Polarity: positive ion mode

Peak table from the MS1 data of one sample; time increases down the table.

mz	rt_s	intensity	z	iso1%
315.913	819	8.2e0	-	-
578.520	819	7.1e0	-	-
126.977	819	1.1e1	-	-
140.952	820	1.9e1	-	-
115.978	820	9.1e0	-	-
443.300	821	1.4e1	-	-
137.966	821	1.3e1	-	-
146.996	821	1.2e1	-	-
114.017	821	1.2e1	-	-
568.539	821	1.2e1	-	-
586.533	821	1.0e1	-	-
452.411	822	1.9e1	-	-
108.026	822	1.4e1	-	-
531.392	822	1.1e1	-	-
154.972	823	6.5e1	-	-
144.989	823	2.8e1	-	-
140.945	823	1.3e1	-	-
110.523	823	1.0e1	-	-
138.980	823	7.1e0	-	-
224.993	824	2.0e1	-	-
108.523	824	6.5e0	-	-
504.439	825	1.1e1	-	-
552.514	827	1.5e1	-	-
412.376	827	8.1e0	-	-
185.989	827	1.8e1	-	-
493.445	827	7.1e0	-	-
201.003	827	6.1e0	-	-
468.487	827	5.1e0	-	-
562.544	828	1.3e1	-	-
143.960	828	6.4e1	-	-
531.399	828	1.6e1	-	-
245.906	829	9.1e0	-	-
520.487	831	1.6e1	-	-
141.964	832	6.9e1	-	-
119.018	832	6.4e0	-	-
143.964	832	6.4e1	-	-
139.989	832	5.6e1	-	-
142.992	832	2.2e1	-	-
165.978	832	2.0e1	-	-
100.018	832	1.4e1	-	-
